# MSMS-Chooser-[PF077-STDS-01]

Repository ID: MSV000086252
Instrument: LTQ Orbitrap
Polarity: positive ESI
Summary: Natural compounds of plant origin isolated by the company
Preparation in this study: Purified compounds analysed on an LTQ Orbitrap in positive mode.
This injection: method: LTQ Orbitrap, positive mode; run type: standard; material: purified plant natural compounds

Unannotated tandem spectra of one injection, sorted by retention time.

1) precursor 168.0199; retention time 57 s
m_z = [61.0115,62.0193,62.9907,78.0140,79.0218,80.0098,108.0167,123.9917,134.9563,138.0184,144.9881,145.9858,150.9514,152.9669]
h = [195,97,566,1000,377,87,326,177,242,283,266,82,415,252]

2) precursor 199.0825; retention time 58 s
m_z = [57.0707,65.0063,79.0218,121.0683]
h = [289,150,65,1000]

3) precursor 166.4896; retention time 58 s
m_z = [61.0114,62.0193,62.9907,78.0140,79.0218,81.0176,123.9917,124.9903,132.9610,143.9905,145.9857,148.9559,150.9513,150.9715]
h = [211,379,542,1000,959,144,286,488,148,209,240,249,230,188]

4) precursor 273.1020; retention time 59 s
m_z = [61.0114,62.0192,90.9481,105.9172,118.9250,133.9486,135.9278,136.9357,138.0664,151.9591,153.9383,195.0878,195.9489,213.9596]
h = [153,142,232,213,167,165,87,149,100,634,98,713,1000,799]

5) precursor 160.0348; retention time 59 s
m_z = [65.9943,79.0219,80.0212,80.0253,81.0177,82.0210]
h = [41,740,227,648,1000,636]

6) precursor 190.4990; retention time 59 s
m_z = [61.0115,62.0193,79.0219,162.9523,179.9548,180.9536]
h = [185,136,1000,73,321,52]

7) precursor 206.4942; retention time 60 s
m_z = [61.0115,62.9908,78.0141,79.0219,128.1072,134.9563,144.9882,150.9513,152.9670,153.9936,155.9915,168.9622,178.9464,196.9570]
h = [87,223,1000,397,125,101,587,152,99,99,73,112,275,513]

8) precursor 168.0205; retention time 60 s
m_z = [61.0114,62.0192,62.9906,78.0139,79.0217,80.0096,108.0165,123.9914,134.9561,138.0182,144.9879,145.9857,150.9511,152.9667]
h = [191,90,555,1000,365,81,342,202,241,285,294,89,396,266]

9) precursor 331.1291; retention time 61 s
m_z = [169.0758,190.8747,232.8117,241.0959,331.1289]
h = [493,82,78,107,1000]

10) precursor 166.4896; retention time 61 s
m_z = [61.0113,62.0192,62.9906,78.0139,79.0217,123.9914,124.9900,132.9607,143.9903,145.9858,148.9559,150.9513,150.9711,153.9592]
h = [247,358,442,1000,832,340,415,148,155,206,182,213,132,186]

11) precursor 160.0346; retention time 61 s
m_z = [63.9984,65.9941,79.0217,80.0210,80.0251,81.0175,82.0207]
h = [40,43,792,229,673,1000,666]

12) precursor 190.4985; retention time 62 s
m_z = [61.0113,62.0191,79.0217,80.0251,97.0647,113.1068,115.0759,179.9541]
h = [139,140,1000,45,43,47,49,293]

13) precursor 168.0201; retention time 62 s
m_z = [61.0114,62.0192,62.9906,78.0139,79.0217,80.0097,108.0166,123.9915,134.9562,138.0182,144.9879,145.9858,150.9512,152.9667]
h = [191,87,560,1000,389,79,365,191,247,280,279,80,415,256]

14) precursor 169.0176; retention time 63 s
m_z = [61.0113,62.9906,64.9863,78.0138,79.0216,80.0096,108.0166,109.0147,131.0069,134.9560,139.0164,145.9855,150.9509,152.9663]
h = [334,522,235,1000,477,528,406,669,351,237,725,383,404,321]

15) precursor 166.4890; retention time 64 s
m_z = [61.0114,62.0192,62.9907,78.0140,79.0218,123.9916,124.9903,132.9611,143.9902,144.9878,145.9857,148.9560,150.9513,153.9596]
h = [247,357,522,1000,877,248,333,171,141,168,162,223,258,162]

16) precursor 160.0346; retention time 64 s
m_z = [63.9984,79.0218,80.0210,80.0251,81.0175,82.0208]
h = [40,745,231,660,1000,646]

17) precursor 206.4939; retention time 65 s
m_z = [61.0115,62.9907,78.0139,79.0174,79.0217,123.9919,128.1072,134.9565,144.9878,150.9512,155.9912,168.9617,178.9460,196.9564]
h = [129,332,1000,81,538,123,209,146,724,181,97,121,291,591]

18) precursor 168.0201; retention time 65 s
m_z = [61.0114,62.0192,62.9906,78.0139,79.0217,80.0096,108.0166,123.9915,134.9561,138.0182,144.9879,145.9855,150.9511,152.9667]
h = [190,82,542,1000,369,77,326,183,249,341,252,76,416,267]

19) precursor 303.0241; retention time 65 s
m_z = [61.0114,62.0192,63.0186,63.0225,71.9300,155.0224,165.0071,180.9558,183.0177,223.9439,224.9115,224.9460,225.0093,242.9571]
h = [113,778,85,171,122,83,418,142,135,395,156,1000,273,260]

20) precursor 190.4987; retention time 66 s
m_z = [59.0501,61.0115,62.0192,79.0217,91.9426,115.0754,130.1229,162.9516,179.9543]
h = [64,153,146,1000,43,60,102,53,368]

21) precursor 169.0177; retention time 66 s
m_z = [61.0114,62.9906,64.9864,78.0139,79.0216,80.0096,108.0165,109.0148,131.0071,139.0165,145.9857,150.9510,152.9466,152.9663]
h = [283,540,281,1000,354,441,366,780,359,688,326,365,229,255]

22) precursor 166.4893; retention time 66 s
m_z = [61.0112,62.0191,62.9905,78.0138,79.0215,123.9912,124.9903,132.9605,143.9899,144.9875,145.9857,148.9554,150.9511,153.9591]
h = [229,372,552,1000,921,291,350,140,199,152,180,214,220,201]

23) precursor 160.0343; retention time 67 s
m_z = [65.9942,79.0217,80.0210,80.0251,81.0175,82.0208]
h = [45,733,218,641,1000,671]

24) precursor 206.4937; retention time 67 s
m_z = [61.0114,62.9908,73.0654,78.0141,79.0219,123.9918,128.1073,134.9565,144.9881,150.9516,152.9666,168.9618,178.9459,196.9569]
h = [139,296,82,1000,624,80,164,118,657,181,94,158,360,603]

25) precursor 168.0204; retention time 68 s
m_z = [61.0115,62.0193,62.9907,78.0140,79.0218,80.0098,108.0167,123.9916,134.9563,138.0184,144.9881,145.9860,150.9514,152.9669]
h = [202,80,593,1000,366,84,374,191,254,361,287,80,405,263]

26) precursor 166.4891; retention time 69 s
m_z = [61.0113,62.0191,62.9906,78.0139,79.0217,81.0173,123.9914,124.9900,132.9605,145.9859,148.9558,150.9513,150.9707,153.9592]
h = [233,362,503,1000,828,122,307,473,124,188,186,245,132,187]

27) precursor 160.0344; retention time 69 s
m_z = [65.9942,79.0218,80.0211,80.0252,81.0175,82.0208,118.0015]
h = [45,772,204,648,1000,660,45]

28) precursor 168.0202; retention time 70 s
m_z = [61.0114,62.0192,62.9907,78.0140,79.0218,80.0097,108.0167,123.9915,134.9563,138.0183,144.9881,145.9858,150.9512,152.9669]
h = [197,83,557,1000,372,75,392,156,229,312,256,103,406,267]

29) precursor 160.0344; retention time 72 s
m_z = [63.9984,65.9941,79.0216,80.0209,80.0250,81.0174,82.0207,116.0050,118.0015]
h = [41,43,762,223,657,1000,675,51,57]

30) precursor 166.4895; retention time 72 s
m_z = [61.0112,62.0191,62.9905,78.0138,79.0216,84.9600,116.0049,123.9914,124.9900,143.9898,145.9855,148.9553,150.9512,153.9591]
h = [187,369,449,1000,921,145,141,359,485,180,254,174,264,182]

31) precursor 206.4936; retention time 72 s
m_z = [62.0192,62.9905,78.0138,79.0173,79.0216,123.9913,128.1068,134.9561,144.9876,150.9509,152.9664,168.9612,178.9456,196.9564]
h = [94,388,1000,95,643,106,185,141,819,190,166,122,314,561]

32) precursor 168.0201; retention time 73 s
m_z = [61.0113,62.0191,62.9905,78.0138,79.0215,108.0163,114.9859,123.9913,134.9558,138.0179,144.9876,145.9854,150.9509,152.9664]
h = [200,104,605,1000,372,418,79,161,259,369,275,85,435,262]

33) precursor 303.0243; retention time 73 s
m_z = [61.0113,62.0192,63.0189,63.0225,71.9300,165.0068,179.9535,180.9560,183.0182,223.9438,224.9456,225.0093,241.9539,242.9561]
h = [126,863,85,208,105,353,101,110,121,379,1000,270,139,241]

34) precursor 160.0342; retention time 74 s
m_z = [79.0217,80.0210,80.0251,81.0174,82.0207,116.0052,118.0016]
h = [771,208,660,1000,641,67,57]

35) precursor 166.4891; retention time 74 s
m_z = [61.0113,62.0191,62.9906,78.0139,79.0217,84.9601,123.9913,124.9906,144.9880,145.9857,148.9557,150.9512,150.9712,153.9591]
h = [181,376,477,1000,853,140,378,475,136,204,159,250,140,158]

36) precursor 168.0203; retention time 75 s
m_z = [61.0114,62.0192,62.9907,78.0140,79.0217,80.0098,108.0166,123.9914,134.9562,138.0182,144.9879,145.9857,150.9512,152.9668]
h = [195,92,541,1000,394,72,406,162,249,345,257,85,375,283]

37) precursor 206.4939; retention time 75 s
m_z = [61.0114,62.9907,78.0140,79.0218,123.9919,128.1071,134.9564,144.9879,150.9513,152.9666,153.9930,168.9620,178.9459,196.9566]
h = [116,311,1000,793,109,219,175,692,198,109,75,152,349,528]

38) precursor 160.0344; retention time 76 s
m_z = [65.9942,79.0218,80.0211,80.0252,81.0175,82.0208,116.0052,118.0016]
h = [44,693,208,642,1000,592,79,57]

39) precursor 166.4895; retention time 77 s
m_z = [61.0113,62.0191,62.9905,78.0138,79.0216,81.0173,84.9600,123.9914,124.9902,143.9895,145.9858,148.9555,150.9512,153.9591]
h = [240,462,522,986,1000,170,217,348,555,185,242,196,268,178]

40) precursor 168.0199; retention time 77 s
m_z = [61.0114,62.0192,62.9907,78.0140,79.0217,80.0097,108.0166,123.9915,134.9562,138.0182,144.9879,145.9857,150.9512,152.9668]
h = [207,91,601,1000,382,75,404,187,265,365,279,91,411,258]

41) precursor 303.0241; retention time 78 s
m_z = [61.0114,62.0192,63.0225,71.9299,105.9171,137.0115,165.0063,179.9541,180.9559,183.0170,223.9436,224.9456,225.0091,242.9567]
h = [154,978,254,147,78,78,520,86,111,121,427,1000,283,223]

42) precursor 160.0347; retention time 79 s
m_z = [79.0217,80.0210,80.0251,81.0175,82.0208,116.0052,118.0016]
h = [785,225,666,1000,680,105,72]

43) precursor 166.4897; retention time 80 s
m_z = [61.0114,62.0192,62.9907,78.0140,79.0218,81.0176,84.9602,123.9916,124.9902,143.9898,145.9863,148.9558,150.9512,153.9592]
h = [171,375,360,957,1000,141,196,409,491,137,306,165,215,198]

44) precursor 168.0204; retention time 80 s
m_z = [61.0112,62.0191,62.9905,78.0137,79.0215,80.0095,108.0163,123.9912,134.9558,138.0179,144.9876,145.9855,150.9508,152.9664]
h = [195,90,564,1000,366,78,381,179,217,344,247,80,380,256]

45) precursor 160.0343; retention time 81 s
m_z = [79.0217,80.0209,80.0250,81.0174,82.0207,116.0051,118.0014]
h = [779,237,655,1000,677,134,73]

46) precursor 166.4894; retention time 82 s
m_z = [61.0112,62.0190,62.9905,78.0138,79.0215,81.0173,84.9599,115.9837,123.9912,124.9897,145.9855,148.9552,150.9510,153.9592]
h = [241,451,469,1000,941,168,306,169,338,531,266,170,237,182]

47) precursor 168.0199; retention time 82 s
m_z = [61.0113,62.0191,62.9906,78.0139,79.0217,80.0097,108.0165,123.9914,134.9560,138.0181,144.9878,145.9856,150.9510,152.9666]
h = [189,79,535,1000,371,71,438,181,218,368,244,69,394,261]

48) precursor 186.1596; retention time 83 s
m_z = [55.9351,61.0113,62.0191,70.0657,78.0139,79.0217,112.0868,124.9906,125.9889,144.9877,146.9858,155.9549,155.9909,181.9510]
h = [61,72,78,1000,312,210,328,97,182,63,77,98,195,77]

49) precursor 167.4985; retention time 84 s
m_z = [61.0113,62.0191,62.9905,78.0138,79.0216,108.0164,114.9859,123.9912,134.9197,134.9559,138.0180,144.9876,150.9509,152.9665]
h = [186,80,533,1000,392,239,66,174,50,246,228,342,393,254]

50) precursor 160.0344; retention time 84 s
m_z = [65.9942,79.0217,80.0210,80.0251,81.0175,82.0208,116.0052,118.0016]
h = [41,732,216,646,1000,666,143,69]

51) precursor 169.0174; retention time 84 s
m_z = [61.0113,62.9907,64.9864,78.0139,79.0217,80.0096,108.0166,109.0149,131.0074,134.9560,138.0184,139.0164,145.9856,150.9513]
h = [362,515,269,1000,530,439,536,961,311,237,204,835,322,431]

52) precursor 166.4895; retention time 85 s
m_z = [61.0114,62.0191,62.9906,78.0138,79.0217,81.0177,84.9601,115.9840,123.9913,124.9900,145.9857,148.9555,150.9511,153.9589]
h = [181,441,500,867,1000,160,275,117,321,431,310,141,248,203]

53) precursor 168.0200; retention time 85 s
m_z = [61.0113,62.0191,62.9906,78.0138,79.0216,108.0165,114.9862,123.9913,134.9559,138.0181,144.9879,145.9856,150.9510,152.9665]
h = [208,91,565,1000,426,413,73,189,222,367,236,77,383,269]

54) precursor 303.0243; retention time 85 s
m_z = [61.0114,62.0191,63.0225,71.9299,152.9598,165.0069,179.9525,180.9559,183.0174,223.9439,224.9454,225.0093,241.9531,242.9570]
h = [117,1000,206,139,78,334,84,72,137,352,751,281,102,248]

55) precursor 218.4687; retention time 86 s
m_z = [61.0113,159.0066,200.9991]
h = [132,1000,95]

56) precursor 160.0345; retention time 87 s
m_z = [79.0216,80.0209,80.0250,81.0174,82.0207,116.0050,118.0014,125.0103]
h = [759,220,642,1000,646,203,94,46]

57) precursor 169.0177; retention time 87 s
m_z = [61.0113,62.9905,64.9863,78.0138,79.0215,80.0095,108.0164,109.0148,131.0070,134.9561,138.0179,139.0161,145.9858,150.9509]
h = [477,580,280,954,453,469,531,1000,317,271,287,873,262,469]

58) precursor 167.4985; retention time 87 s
m_z = [61.0113,62.0191,62.9905,78.0138,79.0216,108.0164,114.9858,123.9913,134.9196,134.9559,138.0180,144.9876,150.9509,152.9664]
h = [204,76,517,1000,374,278,72,190,49,244,216,333,385,264]

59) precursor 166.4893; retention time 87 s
m_z = [61.0114,62.0191,62.9906,78.0139,79.0217,84.9601,116.0051,123.9914,124.9901,145.9857,148.9554,150.9511,153.9592,154.9926]
h = [196,436,385,1000,955,405,162,338,503,302,177,252,205,146]

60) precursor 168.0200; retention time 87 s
m_z = [61.0114,62.0192,62.9907,78.0140,79.0218,80.0098,108.0167,123.9916,134.9563,138.0184,144.9881,145.9861,150.9513,152.9669]
h = [173,89,493,1000,375,68,440,186,214,395,265,84,377,230]
